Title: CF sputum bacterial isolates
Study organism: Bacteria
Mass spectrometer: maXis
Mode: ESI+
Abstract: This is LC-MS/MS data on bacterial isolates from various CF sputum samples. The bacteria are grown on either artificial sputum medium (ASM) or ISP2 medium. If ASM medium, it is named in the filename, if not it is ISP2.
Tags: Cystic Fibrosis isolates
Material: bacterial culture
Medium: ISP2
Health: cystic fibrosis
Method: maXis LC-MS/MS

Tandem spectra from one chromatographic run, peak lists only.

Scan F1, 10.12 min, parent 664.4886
115.0818	285
130.1508	497
131.0607	313
131.1592	279
133.0659	285
136.1045	251
137.1082	318
138.0883	313
227.1966	999
249.1112	257
290.2016	251
338.1815	246
450.3169	285
452.3330	296
492.3288	274
494.8311	279
500.3654	285
552.3547	469
553.3522	290
556.3400	307
644.3843	274
662.4933	603

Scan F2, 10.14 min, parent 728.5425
194.0765	226
195.0865	380
196.1135	243
200.0872	255
201.1322	469
201.7765	271
208.1253	247
235.0859	226
239.0909	372
261.0607	222
275.1170	222
276.1278	226
279.0832	805
297.0959	999
298.0954	344
312.2177	243
353.1554	809
383.1923	226
392.2083	332
410.2167	429
424.2709	230
531.4327	243

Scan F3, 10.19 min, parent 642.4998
96.9044	186
104.9932	255
135.0712	186
153.0411	183
164.0220	170
177.1080	193
181.0429	333
188.1496	199
205.8784	193
213.0691	441
229.0667	284
235.0554	242
253.0643	999
281.1342	297
309.1279	232
309.1985	176
310.1298	212
327.1434	297
372.2348	173
535.3162	176
623.4570	202
640.4214	193

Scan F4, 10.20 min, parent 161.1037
104.0392	477
105.0340	459
117.0475	450
120.0718	423
131.0592	441
143.0730	603
145.0695	999
146.0757	801
158.0910	657
161.0997	567

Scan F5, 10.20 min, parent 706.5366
74.0289	107
173.0731	999
174.1785	112
175.1162	406
177.1117	174
177.1345	191
220.1323	118
298.1321	112
313.1814	292
318.1414	118
329.1292	110
335.1320	125
352.1397	251
418.2564	129
427.3382	120
432.1390	127
459.8457	133
553.3919	286
554.3849	129
594.3994	157
657.9300	112
703.5242	131

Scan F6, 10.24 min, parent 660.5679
117.0472	183
127.0777	35
128.1003	150
130.1499	999
132.1538	71
169.1884	130
183.1986	133
192.9801	162
230.1484	212
358.2531	168
553.8872	44
554.3931	139
554.4774	38
641.4621	50
656.4845	115
657.3769	118
658.6222	121

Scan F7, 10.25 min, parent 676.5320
144.0308	219
146.1104	999
147.0456	91
147.0881	507
147.1180	246
149.0841	235
150.1215	502
151.1243	272
321.2674	144
365.4247	85
366.0373	118
393.2109	128
466.3349	128
471.1161	203
531.4012	203
535.6060	96
537.4863	160
589.3058	219
635.3192	176
676.5313	192

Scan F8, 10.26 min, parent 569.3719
131.0584	153
175.1275	153
218.1485	126
258.2626	160
283.2592	326
284.2597	160
284.2897	999
285.2930	200
286.1688	163
288.1884	146
300.3033	139
311.2892	527
312.2844	126
312.3238	269
313.2943	146
313.3260	139
314.3269	170
316.7620	129
317.2898	143
340.3398	153
564.9796	143
569.3696	251

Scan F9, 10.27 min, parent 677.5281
118.9428	130
121.8749	325
145.1004	254
146.1121	999
147.0874	378
148.1001	225
148.1190	349
149.1037	313
150.1232	390
226.8316	35
264.2698	313
302.1369	100
341.0229	148
354.3442	272
385.2045	242
553.3826	136
661.4448	248
662.4890	112

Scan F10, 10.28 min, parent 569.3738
156.0358	124
173.0715	164
195.1641	124
258.1405	124
268.9570	127
282.2839	129
283.2600	713
284.2888	999
285.2898	234
288.2012	129
300.2889	129
302.2948	321
311.2915	920
312.2888	226
312.3230	661
313.3263	201
327.1917	129
330.3419	132
399.1707	134
559.4071	127
566.4500	169
569.3759	639

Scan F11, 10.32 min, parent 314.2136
111.9127	87
146.0521	255
147.0615	120
149.9112	86
152.9594	86
158.0530	89
159.0667	81
174.0505	337
175.0572	999
176.0635	168
186.0485	200
188.0650	362
189.0720	179
192.0553	155
194.9669	104
198.0516	84
200.0671	81
202.0808	156
212.0671	98
217.0988	114
226.1186	83
228.0945	89

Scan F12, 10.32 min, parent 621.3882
94.0559	178
177.1022	161
178.8301	169
181.0425	240
209.0789	175
211.0554	175
253.0700	336
262.9385	164
263.1901	152
268.1062	166
313.1767	856
314.1769	444
338.3359	172
356.3463	164
395.7319	158
553.3885	999
554.3888	617
555.4053	175
601.4811	178
602.6234	152
618.5604	181
619.4525	213

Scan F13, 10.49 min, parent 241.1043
64.0032	315
107.9616	421
141.1844	315
141.8235	329
144.0571	329
156.0583	368
159.0588	657
162.9556	289
167.0755	375
168.0516	368
170.0746	309
173.0847	447
179.0936	355
194.0845	289
197.1035	322
208.0847	289
211.1169	999
214.1147	381
223.1176	618
224.1275	355
225.1334	552
239.1547	302

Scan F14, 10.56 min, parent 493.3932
156.9820	246
177.1078	146
211.0849	125
244.9739	125
269.1374	252
270.1270	127
281.2615	265
288.1951	119
296.1289	135
302.8047	173
324.0806	122
365.0984	119
366.3844	162
371.2139	122
377.0479	168
378.0474	122
381.2568	999
382.2639	284
394.4000	152
474.3873	122
491.3923	244
491.4050	165

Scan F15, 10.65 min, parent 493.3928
115.0667	39
146.8841	56
170.9997	36
190.1302	43
210.9041	42
223.1226	82
265.1534	37
268.7584	54
269.1310	267
284.2902	41
319.1280	49
329.2368	36
361.1665	43
381.2565	999
382.0486	48
382.2603	160
383.2710	63
384.2760	37
405.0399	46
415.6838	40
437.3817	37
490.3928	40

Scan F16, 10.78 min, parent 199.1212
127.0441	210
130.0443	263
130.0604	273
133.0680	219
141.0450	229
156.0533	288
156.0707	234
168.0748	253
169.0709	999
170.0903	434
171.0828	224
172.0990	273
173.1030	297
180.0454	210
182.0824	249
183.0944	268
183.1313	239
184.0954	268
185.1053	253
186.1059	458
197.1119	253
199.1209	263

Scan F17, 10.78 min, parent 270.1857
60.9568	173
130.0579	179
144.0380	186
146.0532	186
156.0732	208
159.0609	999
162.0475	173
164.9605	170
168.0727	170
172.0732	250
173.0707	179
175.0563	516
184.0678	560
185.0791	323
186.0019	192
186.0478	583
186.0878	183
198.0867	170
198.1244	186
201.0786	173
223.1337	173
270.1819	256

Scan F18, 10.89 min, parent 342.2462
114.9600	467
174.0442	458
175.0550	999
176.0659	413
186.0489	504
187.1026	348
188.0608	816
189.0836	449
196.1662	513
200.0560	394
201.1296	467
202.0852	467
228.0977	449
240.2323	532
244.1305	330
286.1719	367
301.0103	449
324.9333	614
340.1964	422
340.2260	513
340.3852	385
340.4092	550

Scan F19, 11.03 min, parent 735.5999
133.0773	225
184.0687	616
205.1179	161
251.1298	161
253.0663	567
265.1274	170
271.0693	181
271.1447	179
283.0972	193
305.1737	193
323.1640	187
363.2547	161
363.2907	230
364.2621	242
391.2579	999
392.2539	259
392.2784	262
409.2673	328
521.3875	253
522.3947	256
577.4674	233
591.5350	210

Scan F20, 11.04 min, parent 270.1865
146.0582	400
156.0733	392
158.0506	429
159.0613	999
160.0659	407
172.0694	859
174.0452	422
175.0615	400
182.9996	400
184.0723	725
185.0731	562
186.0509	918
186.0852	488
188.0708	407
197.1149	496
198.0886	392
202.0788	548
210.0901	392
225.1326	414
261.2734	474
267.7254	392
268.1979	422

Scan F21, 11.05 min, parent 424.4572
180.9702	254
186.2162	184
202.8089	254
241.0962	145
242.2375	127
250.1101	267
251.9668	175
256.2579	188
257.2558	215
258.2652	263
298.2959	228
309.2778	228
351.2939	158
365.3180	193
382.3933	232
408.7194	193
422.4359	162
424.4510	999

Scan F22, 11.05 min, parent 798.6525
143.9973	58
155.1696	55
165.0959	70
166.8286	70
167.1638	53
169.1882	63
184.0679	999
185.0682	105
195.0001	75
213.1781	66
227.1428	71
254.2078	55
298.1619	59
299.0558	56
311.0789	57
374.0743	58
375.7809	70
405.1794	55
480.3022	65
503.1004	65
659.5992	76
738.5505	60

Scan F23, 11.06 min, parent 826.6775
95.8980	72
126.9453	64
139.1046	56
167.0548	88
171.0957	82
176.1633	59
184.0668	999
185.0707	120
285.1962	69
286.1849	88
326.1461	71
328.2335	102
339.0666	71
355.0697	56
498.3279	59
762.6088	63
763.5984	73
782.4721	71
821.5720	63
822.5988	64
824.6593	89
824.7115	59

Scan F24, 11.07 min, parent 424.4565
116.0996	712
174.1252	534
178.9974	588
214.2249	712
217.1088	370
221.0490	657
233.1824	575
242.2435	712
256.2579	848
257.2715	999
286.2890	794
310.3105	821
324.3195	588
340.3534	452
397.9230	465
422.2841	862
422.3700	397

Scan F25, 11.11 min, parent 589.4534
109.0917	681
133.0750	556
162.8998	681
163.1055	624
199.0863	500
202.0279	726
219.1662	579
237.1799	533
260.1587	522
265.2019	556
285.1933	500
285.2235	636
314.2102	533
325.3243	624
376.2097	522
431.3773	500
473.7110	545
477.3177	772
489.1818	500
529.4084	999
586.4537	511
586.5275	533

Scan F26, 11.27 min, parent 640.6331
111.1079	404
133.0771	382
200.1401	500
203.1773	374
205.1018	529
263.1932	331
283.2584	859
296.1761	374
311.2933	551
312.2905	456
312.3191	639
313.2899	331
329.8972	456
340.3592	374
356.3528	646
384.3839	331
423.3236	404
470.3258	456
475.2791	411
616.2770	374
636.9295	331
638.6019	999

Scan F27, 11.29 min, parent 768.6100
184.0674	697
235.0895	189
267.0815	377
278.1371	242
279.0804	999
280.0834	180
285.0908	160
288.1915	234
297.0932	804
304.1125	219
309.0778	146
322.1259	501
323.1281	140
337.1934	369
353.1582	240
396.2241	158
397.2244	193
424.2655	209
480.3302	178
554.4052	574
555.4114	180
556.4087	156

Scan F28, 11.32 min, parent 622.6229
175.1201	131
212.0913	124
230.1496	131
247.1647	162
265.9541	147
277.2075	152
291.1556	131
304.8692	152
311.2937	293
336.3264	373
338.3423	348
340.3593	240
341.3599	134
415.2678	124
439.1786	129
495.7403	124
545.3683	170
548.3133	149
554.3978	121
576.0873	149
598.0539	142
622.6137	999

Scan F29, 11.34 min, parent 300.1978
146.0546	572
147.0590	342
163.1131	394
168.0944	361
174.0505	500
175.0570	999
176.0621	657
184.0685	375
185.0794	348
186.0484	342
186.0959	342
190.0851	348
195.1132	361
198.0842	348
201.0720	618
202.0814	361
256.1140	348
271.1208	348
283.1331	394
298.2135	394
298.3452	381
300.1948	690

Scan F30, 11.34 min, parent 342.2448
154.0134	247
160.0329	279
173.0785	274
174.0495	311
174.9524	290
175.0609	591
176.0621	301
186.0486	274
188.0637	279
189.0737	322
202.0841	338
213.9391	328
221.0129	279
255.2359	328
267.1810	344
270.1454	301
283.2871	269
301.1509	306
338.2937	311
340.2175	542
340.2617	279
342.2434	999

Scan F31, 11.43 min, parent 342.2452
146.0628	687
147.0624	612
158.0179	500
174.0466	512
175.0572	599
176.0683	612
184.0694	562
186.0457	999
202.0786	699
210.1821	599
218.9893	712
222.8247	500
272.1577	687
280.2786	512
298.1758	537
300.1821	537
315.1487	524
322.0808	475
325.1840	662
340.2027	512
340.2262	624
340.3939	524

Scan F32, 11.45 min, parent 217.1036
113.0521	385
119.0576	428
135.0999	400
145.0857	285
146.0868	428
158.0879	342
159.0866	706
159.1127	407
160.0905	414
171.0898	293
172.1122	564
173.1139	371
184.0910	321
186.1237	371
187.0860	364
187.1105	293
188.0997	350
199.1179	635
200.0670	335
200.1248	364
201.1490	385
215.1457	999

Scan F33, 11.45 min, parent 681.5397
147.0937	140
151.0674	160
177.0451	133
179.0232	133
181.0415	307
181.0787	141
221.0406	586
223.0543	141
239.0499	999
241.0681	267
253.0653	530
295.1127	367
309.1247	170
313.1238	315
315.1395	182
407.2401	148
495.2728	133
551.3220	216
607.3930	190
608.3892	266
663.4587	167
664.4547	157

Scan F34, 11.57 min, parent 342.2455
121.0085	389
130.0066	261
134.0858	355
143.1083	362
146.0849	563
174.0896	308
175.0945	362
186.0883	999
188.1061	462
189.1190	248
196.1138	295
199.0955	275
200.1164	442
214.1261	308
228.2131	342
230.1651	409
231.1351	342
248.2170	288
296.7784	342
340.2257	382
340.3028	282
340.3689	315

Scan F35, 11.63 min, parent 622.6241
133.1378	620
138.1556	652
165.1965	484
171.2151	620
179.1881	694
227.0686	589
245.2554	505
260.2693	631
275.2536	463
291.2886	526
311.3173	620
314.3160	620
323.3197	515
332.3708	589
352.2693	568
379.3917	463
537.6194	820
556.6578	526
559.5350	547
578.6180	494
619.7617	999
620.7490	494

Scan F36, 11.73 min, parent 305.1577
92.1236	226
113.1017	999
114.1057	290
114.1206	335
135.1229	226
146.1156	271
175.1327	264
191.1460	322
213.0781	335
247.2240	277
249.2432	342
259.2411	284
262.2553	251
263.2585	258
273.2546	451
287.2759	329
290.3064	264
293.2395	251
303.3510	290

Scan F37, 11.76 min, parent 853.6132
136.8874	142
173.1488	248
173.1885	149
178.8251	170
184.1493	888
186.2020	225
186.2210	164
187.2010	228
188.2032	212
189.2175	999
190.2388	139
195.1728	739
196.1738	175
206.8764	142
217.2064	142
289.3283	159
293.3295	142
609.6898	147
703.8199	301
704.8259	430
784.8569	142
792.9391	215

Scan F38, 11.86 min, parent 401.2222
61.0790	244
130.0373	451
133.0380	221
157.0495	244
177.2000	203
198.0646	212
199.1556	359
227.2297	221
247.2719	249
266.0834	203
335.3300	258
352.8328	999
353.2668	216
353.3409	465
353.8318	198
354.3374	322
354.8303	267
355.3345	221
359.3634	193
385.3958	203
398.4712	207
399.4752	226

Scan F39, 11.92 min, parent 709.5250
122.1465	318
177.1888	329
201.2132	301
214.2010	301
221.7991	324
267.1964	340
291.3262	403
292.3306	363
304.2981	318
307.3606	301
314.3885	329
337.3395	999
408.4990	335
424.4996	375
439.3902	307
495.4812	335
551.5638	619
607.6548	693
666.7690	312
699.2664	307
706.8527	403
706.9624	329

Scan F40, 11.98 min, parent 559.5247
133.0821	538
156.9783	516
159.1107	538
184.8969	593
186.1245	779
196.1276	538
218.9959	626
227.1796	516
257.2631	549
265.9547	571
271.1812	626
274.1775	999
285.2308	582
286.1837	593
289.2096	582
313.2735	757
315.1744	593
318.0739	571
359.1471	669
378.2043	714
387.8021	560
524.1400	538

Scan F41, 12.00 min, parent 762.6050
133.0727	165
184.0699	999
185.0644	172
186.0808	159
186.1161	215
229.1357	196
259.1649	172
270.9810	181
287.1771	184
288.1883	181
293.1780	162
315.1386	184
339.3421	211
350.1544	172
447.2230	162
557.5745	172
576.5055	172
577.5187	172
650.4626	239
651.4656	224
665.4109	165
699.5460	196

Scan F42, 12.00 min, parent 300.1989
111.1459	434
118.0591	369
123.0705	369
129.9809	340
146.0519	384
159.0646	782
167.0654	376
172.0684	384
175.0561	999
176.0607	340
184.0740	731
186.0478	391
189.0673	362
211.1383	420
215.0855	384
216.0992	384
216.1226	355
241.0658	355
272.1122	420
283.1442	362
298.2115	340
300.1960	702

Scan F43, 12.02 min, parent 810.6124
115.0706	270
146.1111	999
146.9740	514
147.0832	634
173.1182	253
204.1500	261
213.1079	322
265.0681	253
267.0770	249
288.1893	274
293.0702	322
311.0699	236
339.2800	497
367.1296	334
369.1528	386
375.2751	257
421.2254	240
478.1757	270
627.5268	579
751.5201	583
753.5206	236
807.6073	347

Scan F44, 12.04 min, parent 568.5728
99.9577	404
124.0787	461
158.9531	340
161.1266	354
167.0649	376
221.1318	425
240.2256	439
265.9600	638
282.2335	354
284.0815	404
284.2881	617
285.2967	425
286.1736	879
311.2812	999
312.3088	758
313.3284	411
327.3290	354
343.2481	383
362.9296	404
416.9736	489
457.2489	347
555.3481	404

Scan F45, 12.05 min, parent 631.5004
147.0936	852
151.0409	999
155.0629	940
184.1421	779
191.7710	764
197.1116	690
269.1166	690
277.1824	793
280.1749	764
296.1895	749
328.2655	779
337.3210	882
372.1255	720
389.2474	735
452.7715	735
461.2610	705
472.0442	690
519.3530	720
519.3859	940
628.4066	837
629.4698	720
629.6000	808

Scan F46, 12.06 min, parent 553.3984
96.0833	105
137.1242	137
181.1712	107
200.9462	107
216.0376	109
234.1013	109
263.1939	107
274.1935	126
307.1720	137
311.2828	109
313.1758	999
314.1815	435
315.1695	114
315.1890	263
333.1944	119
377.2021	130
470.3394	116
476.3431	128
510.2800	109
550.6244	114
551.2079	109
551.6301	640

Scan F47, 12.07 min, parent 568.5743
157.9806	436
164.0216	536
167.1013	527
181.1230	463
223.1636	481
226.9543	454
238.2628	645
260.1663	599
283.2547	581
284.1660	490
284.2867	736
285.2890	690
286.1678	863
288.2185	436
302.3061	536
312.2946	736
312.3264	999
322.7921	536
405.3402	454
432.7461	500
442.2340	500
566.6208	627

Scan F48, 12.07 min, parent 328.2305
123.9372	255
132.9166	135
146.0533	245
154.0590	185
165.9844	150
173.0770	265
174.0573	245
175.0556	500
185.2105	250
186.0454	330
186.2123	260
187.2251	220
188.0632	295
190.0753	250
199.0582	240
202.0788	255
226.0799	235
286.1382	320
310.1606	265
311.1600	200
326.2461	240
326.3744	999

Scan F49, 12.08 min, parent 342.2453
119.0751	460
136.0778	500
138.1209	509
171.0595	480
174.0531	588
175.0523	411
176.0685	421
186.0494	441
187.0454	362
188.0591	441
188.1382	392
202.0731	382
222.9764	431
248.1916	500
249.2082	372
258.1345	402
292.0717	411
300.1858	490
313.1249	392
326.1646	509
340.2184	421
340.3921	999

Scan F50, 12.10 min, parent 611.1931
137.1267	261
165.0937	240
167.0532	403
168.0493	244
225.0522	249
239.0904	532
253.1721	244
281.0569	296
281.1715	454
283.2578	253
284.2988	257
285.0059	596
299.0582	334
300.0598	304
355.0685	999
356.0629	266
373.0768	249
374.0752	437
404.0518	261
415.0416	244
538.2902	249
608.7401	249

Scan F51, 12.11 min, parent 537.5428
107.0770	160
129.9845	217
137.1224	180
160.0057	169
189.0268	166
222.0838	141
241.1808	186
256.2610	129
266.2471	152
271.2734	180
274.1845	321
274.2735	155
281.2910	417
282.2772	999
283.2790	566
284.2752	180
299.0607	132
299.3016	276
315.1289	135
386.3934	146
484.4382	144
534.3777	144

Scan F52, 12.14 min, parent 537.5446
128.1348	201
129.9837	168
133.0799	164
163.1063	184
197.9771	161
199.2107	194
217.0898	221
225.0381	174
240.2335	161
256.2555	205
257.2637	161
268.2347	184
274.1750	194
281.2986	486
282.2767	999
283.2820	268
299.3014	795
300.2998	178
311.2877	251
378.0428	164
481.4482	221
487.3508	161

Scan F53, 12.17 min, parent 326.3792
93.9056	128
113.1434	130
151.1393	92
155.9939	154
172.0370	109
182.0509	123
186.0483	77
186.2139	138
188.0674	133
202.0870	128
208.9326	84
210.7801	125
222.0952	68
227.0804	123
236.1212	77
253.1848	82
285.2910	80
310.1329	106
310.1749	101
310.2976	97
324.2100	113
326.3750	999

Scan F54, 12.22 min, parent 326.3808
84.8710	599
88.9215	588
107.9593	682
121.0981	599
161.0129	635
176.2159	682
184.8879	529
186.2132	588
188.0639	646
217.0910	564
242.9250	682
243.9277	552
261.1311	693
274.1366	494
297.1385	529
298.1614	529
307.1675	576
307.1989	564
310.2157	517
316.1696	599
324.2047	552
324.2390	999

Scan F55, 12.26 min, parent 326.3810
137.1486	582
141.1080	721
144.0948	596
146.0481	833
172.0677	721
175.0996	999
188.0193	611
190.9280	833
192.7995	666
197.1560	624
204.1714	513
214.1303	638
224.0581	472
229.1380	860
241.0910	569
284.3456	611
285.1379	652
286.1670	569
324.0359	624
324.2365	582
324.2867	555
324.3655	527

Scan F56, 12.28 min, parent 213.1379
144.1143	447
158.1226	412
158.1400	377
168.1158	398
169.1235	419
170.1011	419
180.1157	363
182.1282	573
183.1206	894
184.1287	831
185.1215	363
185.1402	629
186.1223	957
195.1274	370
196.1163	363
196.1402	405
197.1388	363
197.1566	573
198.1567	999
198.1773	363
203.2432	370
211.0006	384

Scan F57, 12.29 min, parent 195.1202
53.0753	254
103.0692	102
121.0413	214
122.1120	305
135.1207	361
137.1396	310
138.1528	299
148.1359	209
150.1481	999
151.0760	254
151.1494	322
165.0826	299
167.1008	643
168.1158	395
169.1071	282
178.0866	299
179.0944	209
181.1196	513

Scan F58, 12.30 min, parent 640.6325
52.0510	606
123.1323	584
133.1128	527
161.1539	718
166.1096	628
179.0999	606
205.1969	684
211.0932	561
235.0956	595
283.3273	617
284.3162	550
311.3536	999
311.7870	550
337.2826	662
339.2441	617
341.3817	595
471.4300	617
496.9535	539
508.0193	561
569.3796	550
570.4812	628
638.0915	561

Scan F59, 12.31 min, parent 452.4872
121.1180	799
156.1042	645
184.8276	599
208.9680	569
218.1415	784
222.1863	753
237.1533	753
256.3058	569
258.8510	599
260.2069	983
280.3143	845
284.3486	830
285.2094	630
288.2451	492
324.2089	415
328.8363	522
344.1949	768
385.2608	999
393.2653	599
393.3206	645
401.3840	553
411.1779	738

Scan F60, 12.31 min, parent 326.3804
107.9789	838
111.1301	693
125.1609	822
166.1121	741
175.0871	596
190.0635	951
195.1501	935
202.1216	870
203.2462	999
212.1672	709
213.9825	757
222.1923	564
223.2018	612
224.1690	838
225.1592	580
240.1134	757
267.2511	709
279.2420	967
291.3037	806
307.2188	693
314.1031	628
326.3801	725
